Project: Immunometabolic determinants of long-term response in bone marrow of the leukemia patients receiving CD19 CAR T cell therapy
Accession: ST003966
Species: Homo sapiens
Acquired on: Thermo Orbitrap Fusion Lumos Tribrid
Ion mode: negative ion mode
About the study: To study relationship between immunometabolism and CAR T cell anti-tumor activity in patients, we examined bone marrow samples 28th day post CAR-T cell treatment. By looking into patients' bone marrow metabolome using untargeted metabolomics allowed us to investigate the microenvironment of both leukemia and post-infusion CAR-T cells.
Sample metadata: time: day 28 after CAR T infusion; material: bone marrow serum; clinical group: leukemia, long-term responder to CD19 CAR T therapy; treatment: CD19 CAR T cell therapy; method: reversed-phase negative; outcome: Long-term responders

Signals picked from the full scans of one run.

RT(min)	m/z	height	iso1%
13.16	1184.5946	3.7e5	69
13.16	351.8675	3.5e5	-
13.16	178.2991	3.3e5	-
13.16	812.5820	3.2e5	-
13.16	654.3122	3.2e5	-
13.16	1137.5889	3.0e5	-
13.16	1165.6210	3.0e5	60
13.16	743.5428	2.6e5	-
13.16	770.5702	2.5e5	-
13.16	756.2472	2.3e5	-
13.16	242.9435	2.1e5	-
13.16	788.1872	1.9e5	-
13.16	250.9949	1.9e5	-
13.16	447.0282	1.9e5	-
13.16	1092.5827	1.8e5	-
13.16	858.1737	1.8e5	-
13.16	878.5917	1.7e5	-
13.16	437.0239	1.6e5	-
13.17	710.2439	8.4e5	-
13.17	352.8655	4.6e5	-
13.17	178.2949	4.1e5	-
13.17	582.2353	3.8e5	-
13.17	135.0825	3.2e5	-
13.17	324.8707	3.0e5	-
13.17	355.0201	2.3e5	-
13.17	135.0858	2.0e5	-
13.17	469.0301	2.0e5	-
13.17	115.0746	1.9e5	-
13.17	841.2016	1.9e5	-
13.17	127.0012	1.8e5	-
13.17	565.0123	1.8e5	-
13.17	274.9954	1.7e5	-
13.17	157.0507	1.7e5	-
13.17	519.0278	1.7e5	-
13.17	329.9019	1.6e5	-
13.18	481.2578	6.6e5	-
13.18	1297.8932	2.5e5	102
13.18	209.0041	2.3e5	-
13.18	880.6070	2.1e5	-
13.18	409.2360	1.9e5	-
13.18	353.8635	1.8e5	-
13.18	445.0115	1.7e5	-
13.18	268.9851	1.7e5	-
13.18	142.9925	1.7e5	-
13.18	303.0075	1.7e5	-
13.19	727.2649	9.5e5	42
13.19	173.0455	6.3e5	-
13.19	569.3650	5.7e5	21
13.19	508.3406	5.3e5	20
13.19	742.5398	4.8e5	-
13.19	540.2682	4.3e5	-
13.19	189.9316	4.0e5	-
13.19	245.1030	3.5e5	-
13.19	1104.6540	3.2e5	-
13.19	540.4075	2.6e5	-
13.19	241.0105	2.4e5	-
13.19	202.9937	2.3e5	-
13.19	273.0166	2.1e5	-
13.19	321.0177	2.0e5	-
13.19	317.0053	1.9e5	-
13.19	259.1186	1.8e5	-
13.19	493.0117	1.8e5	-
13.19	840.2010	1.8e5	-
13.19	816.5770	1.7e5	-
13.19	1176.5897	1.7e5	-
13.19	713.2448	1.7e5	-
13.19	490.9957	1.7e5	-
13.19	771.5715	1.6e5	-
13.20	187.9418	1.0e6	-
13.20	464.3149	7.4e5	29
13.20	584.3572	3.9e5	30
13.20	457.2368	3.2e5	-
13.20	231.0874	2.7e5	-
13.20	774.5302	2.3e5	-
13.20	685.5290	2.2e5	-
13.20	301.0115	1.8e5	-
13.20	779.2307	1.8e5	-
13.20	435.2523	1.7e5	-
13.20	801.1947	1.7e5	-
13.21	362.8754	6.2e5	34
13.21	719.5354	4.4e5	45
13.21	145.9417	3.1e5	-
13.21	802.1937	2.2e5	67
13.21	544.3421	2.2e5	-
13.21	273.1342	1.9e5	-
13.21	229.9372	1.7e5	-
13.21	159.0663	1.7e5	-
13.21	833.6053	1.6e5	-
13.21	363.0075	1.6e5	-
13.22	612.2618	1.0e6	-
13.22	1103.6506	5.3e5	-
13.22	564.3307	4.2e5	38
13.22	676.3062	3.8e5	-
13.22	248.0800	3.3e5	-
13.22	749.2469	3.2e5	40
13.22	485.2580	3.1e5	48
13.22	143.0714	2.4e5	-
13.22	504.3093	1.7e5	-
13.23	681.2593	8.9e5	37
13.23	738.2758	2.9e5	-
13.23	801.5486	2.7e5	-
13.23	323.8728	2.3e5	-
13.23	1025.6349	2.2e5	74
13.23	157.9313	2.0e5	-
13.23	621.2380	1.9e5	-
13.23	241.0721	1.9e5	-
13.23	328.9039	1.7e5	-
13.23	820.5175	1.6e5	-
13.24	203.9366	4.3e5	-
13.24	598.2903	1.9e5	-
13.25	173.9262	5.4e5	-
13.25	613.2641	4.0e5	-
13.25	178.2983	3.1e5	-
13.25	215.0924	2.8e5	-
13.25	224.0619	2.8e5	-
13.25	349.0118	1.8e5	-
13.26	254.9390	2.2e5	-
13.26	630.3013	2.0e5	-
13.27	129.9363	7.5e5	-
13.28	178.9574	4.3e5	-
13.28	232.9320	3.5e5	-
13.28	299.9192	3.3e5	-
13.28	280.9381	3.0e5	-
13.29	1061.6788	8.1e5	58
13.29	184.9504	4.3e5	-
13.29	540.3701	3.6e5	-
13.29	326.1878	3.6e5	-
13.30	158.9511	3.1e5	-
13.31	204.9565	1.1e6	-
13.31	161.0456	1.8e5	-
13.32	686.2601	8.3e5	35
13.32	557.3210	3.2e5	-
13.32	580.2347	3.2e5	31
13.32	708.2435	3.0e5	-
13.32	232.9518	2.7e5	-
13.32	707.2746	1.9e5	-
13.33	619.2896	8.0e5	-
13.33	715.2773	3.1e5	68
13.33	714.2783	3.0e5	-
13.33	641.2594	2.7e5	-
13.33	696.3050	1.8e5	-
13.34	634.3344	7.8e5	37
13.34	289.8856	2.0e5	-
13.34	558.3158	1.9e5	-
13.35	556.3177	5.9e5	-
13.35	625.2326	2.4e5	36
13.36	281.2484	3.0e5	-
13.36	136.9836	2.6e5	-
13.36	638.2773	2.1e5	-
13.36	1087.6944	1.8e5	-
13.37	256.9551	9.5e5	-
13.37	339.8571	6.8e5	-
13.37	734.2591	1.6e5	-
13.38	685.2545	9.3e5	-
13.38	640.2563	7.3e5	-
13.38	712.2757	6.1e5	39
13.38	620.2929	3.0e5	-
13.38	335.8911	2.9e5	-
13.38	143.9390	1.9e5	-
13.38	110.9844	1.8e5	-
13.40	711.2697	6.9e5	-
13.40	128.9749	6.8e5	-
13.40	666.2720	5.2e5	38
13.40	310.8551	3.3e5	-
13.40	379.1902	2.8e5	-
13.40	329.8283	2.7e5	-
13.40	231.8712	2.7e5	-
13.40	138.9068	2.6e5	-
13.40	651.2483	1.8e5	-
13.40	388.8740	1.6e5	-
13.40	152.9786	3.7e5	-
13.40	349.8670	3.4e5	-
13.41	338.8592	8.3e5	-
13.41	326.9035	1.6e5	-
13.42	136.8629	7.2e5	-
13.42	309.8567	3.5e5	-
13.42	606.2506	1.8e5	-
13.42	405.1898	1.7e5	-
13.43	136.9098	8.4e5	-
13.44	320.8866	7.0e5	-
13.44	182.8967	3.8e5	-
13.44	275.8795	2.8e5	-
13.44	385.8333	2.5e5	-
13.44	187.9288	2.5e5	-
13.45	335.8619	3.0e5	-
13.45	482.7895	2.8e5	-
13.45	472.8339	2.1e5	-
13.45	500.7848	1.9e5	-
13.46	178.9778	8.2e5	-
13.46	326.8301	6.7e5	13
13.46	258.9158	4.0e5	-
13.46	340.8356	3.8e5	16
13.46	386.8410	2.5e5	-
13.46	183.9132	2.3e5	-
13.46	304.9092	1.8e5	-
13.46	443.8314	1.7e5	-
13.47	126.8810	7.8e5	-
13.47	229.8743	6.7e5	-
13.47	285.9085	5.3e5	-
13.47	172.8679	4.9e5	-
